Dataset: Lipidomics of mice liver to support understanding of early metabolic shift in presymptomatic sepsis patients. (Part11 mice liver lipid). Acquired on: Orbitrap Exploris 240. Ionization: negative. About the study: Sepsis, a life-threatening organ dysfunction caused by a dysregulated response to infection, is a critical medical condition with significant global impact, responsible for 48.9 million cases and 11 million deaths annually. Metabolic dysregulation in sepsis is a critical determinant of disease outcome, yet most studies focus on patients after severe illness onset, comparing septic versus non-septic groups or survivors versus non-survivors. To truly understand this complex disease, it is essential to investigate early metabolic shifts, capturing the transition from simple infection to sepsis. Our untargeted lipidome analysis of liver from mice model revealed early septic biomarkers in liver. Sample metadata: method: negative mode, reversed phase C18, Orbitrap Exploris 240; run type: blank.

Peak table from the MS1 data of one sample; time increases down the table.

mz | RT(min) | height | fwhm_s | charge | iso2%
620.844 | 14.31 | 2.7e4 | 31 | - | -
646.791 | 14.33 | 2.9e4 | 13 | - | -
605.888 | 14.34 | 3.3e4 | 22 | - | -
396.891 | 14.34 | 3.0e4 | 36 | - | -
797.383 | 14.35 | 4.6e4 | 3 | - | -
315.041 | 14.35 | 2.7e4 | 16 | - | -
766.627 | 14.38 | 2.9e4 | 5 | - | -
754.656 | 14.38 | 2.8e4 | 5 | - | -
520.839 | 14.40 | 4.1e4 | 5 | - | -
765.626 | 14.40 | 3.0e4 | 11 | - | -
618.845 | 14.40 | 2.8e4 | 11 | - | -
834.771 | 14.41 | 3.2e4 | 5 | - | -
452.863 | 14.43 | 3.1e4 | 7 | - | -
622.535 | 14.44 | 4.0e4 | 11 | - | -
652.800 | 14.44 | 3.4e4 | 16 | - | -
1412.331 | 14.45 | 5.8e4 | 3 | 1 | -
1409.323 | 14.45 | 3.5e4 | 3 | - | -
1386.315 | 14.46 | 4.9e4 | 3 | 1 | 108
796.800 | 14.46 | 3.6e4 | 40 | - | -
682.818 | 14.46 | 3.0e4 | 9 | - | -
501.859 | 14.46 | 2.9e4 | 16 | - | -
271.907 | 14.46 | 2.6e4 | 13 | - | -
679.368 | 14.48 | 5.9e4 | 64 | - | -
512.166 | 14.49 | 3.1e4 | 8 | - | -
334.897 | 14.49 | 2.7e4 | 11 | - | -
227.496 | 14.49 | 2.6e4 | 34 | - | -
691.537 | 14.50 | 4.1e4 | 66 | 1 | -
650.801 | 14.50 | 3.4e4 | 16 | - | -
447.143 | 14.50 | 3.0e4 | 7 | - | -
355.100 | 14.50 | 2.6e4 | 7 | - | -
379.932 | 14.52 | 2.8e4 | 7 | - | -
507.294 | 14.54 | 2.7e4 | 18 | - | -
520.837 | 14.56 | 3.2e4 | 11 | - | -
615.844 | 14.56 | 2.6e4 | 40 | - | -
1333.307 | 14.59 | 3.6e4 | 3 | - | -
656.815 | 14.60 | 5.5e4 | 37 | - | -
295.043 | 14.60 | 3.4e4 | 52 | - | -
537.858 | 14.60 | 2.7e4 | 11 | - | -
748.402 | 14.61 | 7.7e4 | 4 | - | -
311.934 | 14.61 | 3.3e4 | 39 | - | -
585.828 | 14.61 | 2.6e4 | 6 | - | -
696.861 | 14.62 | 3.7e4 | 75 | - | -
692.782 | 14.62 | 3.6e4 | 10 | - | -
312.875 | 14.62 | 3.2e4 | 21 | - | -
854.829 | 14.62 | 3.1e4 | 8 | - | -
728.636 | 14.62 | 3.0e4 | 9 | - | -
710.824 | 14.63 | 2.7e4 | 11 | - | -
712.646 | 14.64 | 3.3e4 | 4 | - | -
714.776 | 14.64 | 3.3e4 | 63 | - | -
365.140 | 14.64 | 3.2e4 | 8 | - | -
729.825 | 14.65 | 3.0e4 | 5 | - | -
631.820 | 14.66 | 2.7e4 | 10 | - | -
244.888 | 14.67 | 4.5e4 | 16 | - | -
1461.334 | 14.67 | 3.8e4 | 3 | - | -
786.772 | 14.67 | 2.6e4 | 17 | - | -
1470.367 | 14.68 | 8.7e4 | 4 | 1 | 105
1469.367 | 14.68 | 5.6e4 | 3 | - | -
686.831 | 14.68 | 2.7e4 | 11 | - | -
838.785 | 14.70 | 4.7e4 | 26 | - | -
507.875 | 14.70 | 3.1e4 | 65 | - | -
646.789 | 14.70 | 3.0e4 | 9 | - | -
632.808 | 14.72 | 3.5e4 | 26 | - | -
620.844 | 14.72 | 3.0e4 | 4 | - | -
605.845 | 14.72 | 2.6e4 | 28 | - | -
324.869 | 14.73 | 2.9e4 | 8 | - | -
864.787 | 14.74 | 2.8e4 | 7 | - | -
227.967 | 14.75 | 3.6e4 | 11 | - | -
271.921 | 14.75 | 3.2e4 | 21 | - | -
808.769 | 14.75 | 3.1e4 | 10 | - | -
614.831 | 14.75 | 3.0e4 | 12 | - | -
374.846 | 14.75 | 2.9e4 | 25 | - | -
618.845 | 14.75 | 2.9e4 | 23 | - | -
496.833 | 14.76 | 3.2e4 | 6 | - | -
652.801 | 14.76 | 2.8e4 | 16 | - | -
297.003 | 14.76 | 2.7e4 | 15 | - | -
712.579 | 14.77 | 8.2e4 | 3 | - | -
730.565 | 14.77 | 6.1e4 | 3 | - | -
794.433 | 14.77 | 5.6e4 | 3 | - | -
608.331 | 14.77 | 5.6e4 | 7 | - | -
796.431 | 14.77 | 4.2e4 | 3 | - | -
788.400 | 14.77 | 4.0e4 | 3 | - | -
802.817 | 14.77 | 3.9e4 | 14 | - | -
452.864 | 14.77 | 3.3e4 | 7 | - | -
550.857 | 14.77 | 2.9e4 | 7 | - | -
703.546 | 14.78 | 6.4e4 | 3 | - | -
780.566 | 14.78 | 4.5e4 | 3 | - | -
507.294 | 14.78 | 3.2e4 | 5 | - | -
793.656 | 14.79 | 3.4e4 | 7 | - | -
829.544 | 14.79 | 3.4e4 | 4 | - | -
834.772 | 14.79 | 3.1e4 | 17 | - | -
525.867 | 14.79 | 3.0e4 | 18 | - | -
593.122 | 14.79 | 3.0e4 | 11 | - | -
873.612 | 14.79 | 2.9e4 | 5 | - | -
722.417 | 14.80 | 3.3e4 | 39 | - | -
833.539 | 14.80 | 2.9e4 | 5 | - | -
384.862 | 14.80 | 2.8e4 | 22 | - | -
850.751 | 14.80 | 2.6e4 | 5 | - | -
458.865 | 14.83 | 3.1e4 | 20 | - | -
854.764 | 14.83 | 2.6e4 | 11 | - | -
661.840 | 14.83 | 2.6e4 | 34 | - | -
650.799 | 14.84 | 2.8e4 | 12 | - | -
254.917 | 14.86 | 8.4e4 | 190 | - | -
550.858 | 14.86 | 3.2e4 | 16 | - | -
683.830 | 14.86 | 2.8e4 | 9 | - | -
786.774 | 14.87 | 3.1e4 | 8 | - | -
906.773 | 14.87 | 2.7e4 | 17 | - | -
840.788 | 14.88 | 3.3e4 | 16 | - | -
507.876 | 14.90 | 3.6e4 | 42 | - | -
507.294 | 14.90 | 3.0e4 | 30 | - | -
563.835 | 14.90 | 2.6e4 | 8 | - | -
783.772 | 14.90 | 2.6e4 | 6 | - | -
219.892 | 14.92 | 2.6e4 | 18 | - | -
756.672 | 14.93 | 3.7e4 | 8 | - | -
710.823 | 14.93 | 3.2e4 | 15 | - | -
776.572 | 14.94 | 3.4e4 | 5 | - | -
482.870 | 14.94 | 2.9e4 | 30 | - | -
746.643 | 14.94 | 2.9e4 | 11 | - | -
721.415 | 14.95 | 6.1e4 | 59 | - | -
228.962 | 14.95 | 3.6e4 | 9 | - | -
390.892 | 14.95 | 3.5e4 | 63 | - | -
592.838 | 14.95 | 2.8e4 | 16 | - | -
257.819 | 14.95 | 2.7e4 | 7 | - | -
355.100 | 14.95 | 2.7e4 | 13 | - | -
296.951 | 14.96 | 2.7e4 | 43 | - | -
782.761 | 14.97 | 3.6e4 | 21 | - | -
469.869 | 14.97 | 3.1e4 | 9 | - | -
912.789 | 14.97 | 3.0e4 | 10 | - | -
638.830 | 14.98 | 3.2e4 | 35 | - | -
833.540 | 14.98 | 2.9e4 | 14 | - | -
590.823 | 15.00 | 2.9e4 | 10 | - | -
537.858 | 15.01 | 3.2e4 | 20 | - | -
618.846 | 15.02 | 4.0e4 | 7 | - | -
786.773 | 15.02 | 2.7e4 | 9 | - | -
722.417 | 15.04 | 3.2e4 | 18 | - | -
762.769 | 15.05 | 2.6e4 | 5 | - | -
834.772 | 15.07 | 3.1e4 | 42 | - | -
203.060 | 15.07 | 2.6e4 | 18 | - | -
322.904 | 15.10 | 6.3e4 | 62 | - | -
906.773 | 15.10 | 2.8e4 | 8 | - | -
740.677 | 15.11 | 4.0e4 | 5 | - | -
730.648 | 15.11 | 3.0e4 | 3 | - | -
725.815 | 15.12 | 3.7e4 | 74 | - | -
757.672 | 15.12 | 2.9e4 | 7 | - | -
850.750 | 15.13 | 2.8e4 | 15 | - | -
686.832 | 15.13 | 2.6e4 | 12 | - | -
692.782 | 15.16 | 2.9e4 | 10 | - | -
876.591 | 15.17 | 3.2e4 | 11 | - | -
620.844 | 15.17 | 3.1e4 | 39 | - | -
334.897 | 15.18 | 2.8e4 | 33 | - | -
231.918 | 15.18 | 2.7e4 | 48 | - | -
434.862 | 15.20 | 3.0e4 | 10 | - | -
297.869 | 15.22 | 3.1e4 | 20 | - | -
206.942 | 15.22 | 2.9e4 | 27 | - | -
379.932 | 15.23 | 3.3e4 | 32 | - | -
866.795 | 15.23 | 2.6e4 | 15 | - | -
763.577 | 15.24 | 3.3e4 | 55 | - | -
724.803 | 15.26 | 4.8e4 | 31 | - | -
842.794 | 15.28 | 2.7e4 | 9 | - | -
740.781 | 15.28 | 2.6e4 | 11 | - | -
875.587 | 15.30 | 3.9e4 | 57 | - | -
496.833 | 15.31 | 3.0e4 | 47 | - | -
364.938 | 15.32 | 3.3e4 | 30 | - | -
774.675 | 15.33 | 4.7e4 | 5 | - | -
798.806 | 15.33 | 3.4e4 | 13 | - | -
784.704 | 15.34 | 4.6e4 | 13 | 1 | -
475.887 | 15.34 | 2.7e4 | 26 | - | -
520.839 | 15.35 | 3.8e4 | 14 | - | -
877.662 | 15.35 | 3.1e4 | 11 | - | -
833.539 | 15.35 | 2.6e4 | 9 | - | -
850.750 | 15.37 | 2.9e4 | 14 | - | -
700.795 | 15.38 | 3.3e4 | 67 | - | -
525.867 | 15.38 | 2.8e4 | 59 | - | -
385.879 | 15.40 | 4.9e4 | 18 | - | -
838.785 | 15.40 | 4.2e4 | 11 | - | -
860.778 | 15.40 | 4.0e4 | 22 | - | -
453.867 | 15.40 | 3.7e4 | 32 | - | -
788.776 | 15.40 | 2.8e4 | 26 | - | -
768.783 | 15.41 | 3.4e4 | 16 | - | -
731.833 | 15.41 | 2.7e4 | 9 | - | -
521.854 | 15.42 | 5.2e4 | 13 | - | -
741.861 | 15.42 | 2.8e4 | 22 | - | -
653.814 | 15.44 | 3.8e4 | 11 | - | -
447.143 | 15.44 | 3.2e4 | 49 | - | -
746.791 | 15.44 | 2.7e4 | 14 | - | -
339.912 | 15.44 | 2.6e4 | 20 | - | -
478.390 | 15.45 | 2.7e4 | 6 | - | -
751.818 | 15.45 | 2.7e4 | 11 | - | -
552.856 | 15.45 | 2.7e4 | 43 | - | -
724.683 | 15.46 | 3.1e4 | 4 | - | -
299.866 | 15.47 | 2.6e4 | 11 | - | -
922.817 | 15.49 | 2.9e4 | 5 | - | -
428.845 | 15.49 | 2.8e4 | 10 | - | -
272.959 | 15.50 | 3.1e4 | 47 | - | -
928.767 | 15.50 | 2.9e4 | 15 | - | -
586.812 | 15.51 | 2.9e4 | 5 | - | -
768.709 | 15.52 | 5.3e4 | 7 | 1 | -
785.700 | 15.52 | 4.1e4 | 11 | - | -
758.680 | 15.52 | 3.2e4 | 7 | - | -
315.877 | 15.53 | 3.1e4 | 16 | - | -
493.853 | 15.54 | 2.8e4 | 13 | - | -
592.838 | 15.54 | 2.8e4 | 13 | - | -
553.874 | 15.54 | 2.7e4 | 11 | - | -
836.699 | 15.55 | 2.7e4 | 17 | - | -
492.109 | 15.56 | 3.2e4 | 13 | - | -
912.789 | 15.57 | 3.1e4 | 13 | - | -
452.863 | 15.57 | 2.6e4 | 11 | - | -
838.786 | 15.59 | 3.1e4 | 11 | - | -
484.868 | 15.59 | 3.1e4 | 5 | - | -
289.938 | 15.59 | 2.7e4 | 12 | - | -
434.862 | 15.62 | 3.4e4 | 9 | - | -
288.858 | 15.62 | 3.4e4 | 41 | - | -
590.824 | 15.62 | 2.6e4 | 7 | - | -
614.831 | 15.63 | 3.2e4 | 34 | - | -
646.787 | 15.63 | 2.6e4 | 20 | - | -
728.812 | 15.63 | 2.6e4 | 7 | - | -
806.626 | 15.65 | 5.2e4 | 5 | 1 | -
296.951 | 15.65 | 3.0e4 | 17 | - | -
286.922 | 15.66 | 3.3e4 | 28 | - | -
257.919 | 15.66 | 2.8e4 | 16 | - | -
428.845 | 15.66 | 2.8e4 | 30 | - | -
856.766 | 15.66 | 2.7e4 | 23 | - | -
762.771 | 15.66 | 2.6e4 | 9 | - | -
793.802 | 15.67 | 3.3e4 | 35 | - | -
369.903 | 15.67 | 2.6e4 | 4 | - | -
227.494 | 15.69 | 2.8e4 | 24 | - | -
692.849 | 15.69 | 2.7e4 | 22 | - | -
615.844 | 15.69 | 2.6e4 | 9 | - | -
355.158 | 15.71 | 2.7e4 | 94 | - | -
618.845 | 15.72 | 3.1e4 | 25 | - | -
394.853 | 15.73 | 2.9e4 | 47 | - | -
507.294 | 15.74 | 3.0e4 | 31 | - | -
342.947 | 15.74 | 2.7e4 | 12 | - | -
848.813 | 15.75 | 4.1e4 | 48 | - | -
715.784 | 15.75 | 2.7e4 | 5 | - | -
344.135 | 15.75 | 2.7e4 | 56 | - | -
637.834 | 15.75 | 2.6e4 | 9 | - | -
264.934 | 15.76 | 3.3e4 | 41 | - | -
702.878 | 15.76 | 2.9e4 | 6 | - | -
803.832 | 15.76 | 2.9e4 | 5 | - | -
515.897 | 15.76 | 2.7e4 | 14 | - | -
805.623 | 15.78 | 6.9e4 | 70 | - | -
605.845 | 15.78 | 2.9e4 | 41 | - | -
322.893 | 15.79 | 3.4e4 | 20 | - | -
550.857 | 15.79 | 3.1e4 | 18 | - | -
660.826 | 15.79 | 3.1e4 | 5 | - | -
647.798 | 15.79 | 2.8e4 | 5 | - | -
714.773 | 15.79 | 2.7e4 | 9 | - | -
611.833 | 15.79 | 2.6e4 | 16 | - | -
683.831 | 15.80 | 2.6e4 | 8 | - | -
860.777 | 15.82 | 4.0e4 | 16 | - | -
870.804 | 15.82 | 2.8e4 | 13 | - | -
222.028 | 15.82 | 2.7e4 | 17 | - | -
840.787 | 15.83 | 3.3e4 | 41 | - | -
537.858 | 15.83 | 3.2e4 | 41 | - | -
334.898 | 15.83 | 2.8e4 | 30 | - | -
774.805 | 15.84 | 3.3e4 | 23 | - | -
216.937 | 15.85 | 5.8e4 | 87 | - | -
764.848 | 15.86 | 4.0e4 | 20 | - | -
752.712 | 15.86 | 3.4e4 | 3 | 1 | -
906.770 | 15.86 | 3.2e4 | 9 | - | -
796.740 | 15.87 | 5.4e4 | 9 | 1 | -
694.783 | 15.87 | 3.4e4 | 20 | - | -
850.819 | 15.87 | 3.3e4 | 28 | - | -
786.712 | 15.88 | 3.4e4 | 7 | - | -
272.959 | 15.88 | 2.7e4 | 18 | - | -
631.820 | 15.88 | 2.6e4 | 5 | - | -
233.155 | 15.88 | 2.6e4 | 5 | - | -
876.590 | 15.89 | 3.3e4 | 9 | - | -
342.051 | 15.89 | 3.2e4 | 74 | - | -
768.783 | 15.89 | 2.9e4 | 7 | - | -
410.935 | 15.90 | 4.0e4 | 84 | - | -
750.807 | 15.90 | 2.7e4 | 16 | - | -
875.587 | 15.91 | 2.8e4 | 7 | - | -
809.718 | 15.92 | 3.7e4 | 8 | - | -
795.594 | 15.92 | 2.7e4 | 7 | - | -
478.390 | 15.94 | 3.1e4 | 42 | - | -
728.812 | 15.94 | 3.0e4 | 8 | - | -
646.788 | 15.94 | 2.7e4 | 7 | - | -
864.728 | 15.95 | 3.3e4 | 8 | - | -
922.817 | 15.95 | 3.0e4 | 13 | - | -
902.760 | 15.96 | 3.0e4 | 12 | - | -
916.799 | 15.96 | 2.9e4 | 13 | - | -
651.875 | 15.97 | 3.0e4 | 53 | - | -
873.611 | 15.98 | 3.5e4 | 61 | - | -
598.854 | 15.99 | 7.8e4 | 225 | - | -
766.785 | 15.99 | 4.8e4 | 18 | - | -
494.106 | 15.99 | 3.3e4 | 25 | - | -
838.786 | 15.99 | 2.9e4 | 15 | - | -
840.788 | 16.00 | 3.3e4 | 8 | - | -
520.838 | 16.00 | 3.2e4 | 29 | - | -
850.753 | 16.00 | 3.1e4 | 7 | - | -
679.820 | 16.00 | 3.0e4 | 5 | - | -
928.767 | 16.00 | 2.9e4 | 11 | - | -
808.834 | 16.02 | 3.7e4 | 19 | - | -
778.814 | 16.02 | 2.8e4 | 4 | - | -
912.790 | 16.03 | 3.1e4 | 5 | - | -
861.791 | 16.03 | 2.8e4 | 11 | - | -
344.881 | 16.03 | 2.8e4 | 4 | - | -
735.844 | 16.06 | 4.5e4 | 24 | - | -
789.789 | 16.06 | 3.1e4 | 17 | - | -
496.833 | 16.06 | 2.8e4 | 30 | - | -
803.832 | 16.08 | 3.7e4 | 19 | - | -
488.887 | 16.08 | 3.5e4 | 11 | - | -
350.928 | 16.08 | 3.0e4 | 5 | - | -
727.813 | 16.09 | 2.6e4 | 11 | - | -
537.858 | 16.12 | 3.0e4 | 9 | - | -
585.829 | 16.12 | 2.9e4 | 53 | - | -
842.793 | 16.13 | 3.2e4 | 9 | - | -
611.833 | 16.13 | 2.7e4 | 34 | - | -
788.777 | 16.14 | 3.5e4 | 14 | - | -
774.802 | 16.14 | 3.0e4 | 13 | - | -
637.834 | 16.14 | 2.8e4 | 15 | - | -
590.824 | 16.14 | 2.6e4 | 17 | - | -
363.942 | 16.16 | 4.3e4 | 12 | - | -
492.109 | 16.16 | 3.1e4 | 36 | - | -
688.832 | 16.16 | 2.9e4 | 23 | - | -
870.805 | 16.16 | 2.9e4 | 21 | - | -
657.828 | 16.17 | 4.9e4 | 7 | - | -
714.773 | 16.17 | 2.9e4 | 13 | - | -
867.808 | 16.17 | 2.7e4 | 12 | - | -
830.759 | 16.17 | 2.7e4 | 6 | - | -
624.862 | 16.18 | 4.9e4 | 132 | - | -
643.849 | 16.20 | 3.9e4 | 5 | - | -
516.827 | 16.20 | 2.7e4 | 5 | - | -
227.493 | 16.20 | 2.6e4 | 36 | - | -
780.746 | 16.21 | 3.3e4 | 10 | - | -
866.795 | 16.21 | 3.2e4 | 17 | - | -
797.733 | 16.21 | 2.9e4 | 7 | - | -
529.869 | 16.21 | 2.7e4 | 27 | - | -
922.816 | 16.22 | 3.4e4 | 8 | - | -
716.842 | 16.22 | 2.9e4 | 20 | - | -
232.932 | 16.22 | 2.8e4 | 9 | - | -
689.847 | 16.22 | 2.7e4 | 3 | - | -
585.271 | 16.23 | 3.1e4 | 38 | - | -
793.802 | 16.24 | 3.2e4 | 26 | - | -
614.896 | 16.24 | 3.1e4 | 11 | - | -
231.917 | 16.24 | 2.8e4 | 17 | - | -
355.158 | 16.24 | 2.6e4 | 12 | - | -
428.845 | 16.24 | 2.6e4 | 12 | - | -
632.808 | 16.25 | 3.4e4 | 60 | - | -
334.940 | 16.25 | 2.6e4 | 7 | - | -
571.869 | 16.27 | 2.9e4 | 34 | - | -
396.891 | 16.28 | 3.6e4 | 14 | - | -
790.776 | 16.28 | 2.6e4 | 9 | - | -
597.857 | 16.29 | 2.8e4 | 7 | - | -
830.757 | 16.30 | 3.3e4 | 18 | - | -
460.864 | 16.30 | 2.8e4 | 5 | - | -
274.960 | 16.30 | 2.8e4 | 8 | - | -
590.823 | 16.31 | 3.5e4 | 6 | - | -
778.811 | 16.31 | 3.1e4 | 9 | - | -
429.859 | 16.31 | 2.8e4 | 26 | - | -
599.870 | 16.33 | 6.4e4 | 83 | - | -
768.782 | 16.33 | 3.0e4 | 22 | - | -
438.874 | 16.34 | 4.1e4 | 5 | - | -
344.998 | 16.34 | 3.7e4 | 11 | - | -
838.784 | 16.34 | 3.6e4 | 18 | - | -
512.166 | 16.34 | 3.6e4 | 24 | - | -
620.844 | 16.34 | 3.2e4 | 24 | - | -
368.905 | 16.34 | 2.7e4 | 18 | - | -
762.772 | 16.35 | 3.4e4 | 14 | - | -
430.860 | 16.35 | 3.3e4 | 36 | - | -
309.174 | 16.35 | 3.2e4 | 28 | - | -
856.766 | 16.35 | 2.8e4 | 22 | - | -
543.224 | 16.36 | 3.8e4 | 36 | - | -
803.831 | 16.36 | 3.2e4 | 28 | - | -
218.934 | 16.36 | 3.2e4 | 21 | - | -
714.777 | 16.36 | 3.2e4 | 12 | - | -
726.797 | 16.36 | 2.8e4 | 5 | - | -
583.118 | 16.36 | 2.7e4 | 5 | - | -
688.832 | 16.36 | 2.6e4 | 7 | - | -
354.909 | 16.37 | 4.6e4 | 16 | - | -
507.294 | 16.37 | 3.6e4 | 9 | - | -
906.772 | 16.37 | 3.4e4 | 16 | - | -
298.156 | 16.37 | 3.1e4 | 28 | - | -
311.934 | 16.37 | 2.9e4 | 27 | - | -
249.905 | 16.37 | 2.9e4 | 20 | - | -
384.875 | 16.37 | 2.6e4 | 10 | - | -
254.957 | 16.41 | 3.8e4 | 9 | - | -
529.146 | 16.41 | 3.0e4 | 43 | - | -
860.847 | 16.41 | 2.7e4 | 12 | - | -
946.652 | 16.41 | 2.6e4 | 5 | - | -
721.803 | 16.42 | 3.1e4 | 33 | - | -
543.846 | 16.43 | 3.3e4 | 25 | - | -
782.761 | 16.43 | 2.9e4 | 9 | - | -
666.842 | 16.44 | 5.9e4 | 69 | - | -
390.879 | 16.44 | 3.2e4 | 37 | - | -
682.820 | 16.44 | 2.6e4 | 4 | - | -
520.839 | 16.45 | 3.9e4 | 3 | - | -
391.031 | 16.45 | 3.7e4 | 119 | - | -
509.237 | 16.45 | 2.6e4 | 14 | - | -
762.772 | 16.46 | 2.9e4 | 3 | - | -
217.866 | 16.46 | 2.7e4 | 13 | - | -
848.813 | 16.47 | 3.3e4 | 32 | - | -
778.812 | 16.47 | 2.8e4 | 3 | - | -
928.764 | 16.47 | 2.6e4 | 13 | - | -
552.856 | 16.47 | 2.6e4 | 11 | - | -
700.796 | 16.48 | 3.8e4 | 7 | - | -
244.888 | 16.48 | 2.9e4 | 51 | - | -
799.820 | 16.50 | 3.8e4 | 15 | - | -
571.869 | 16.50 | 3.3e4 | 11 | - | -
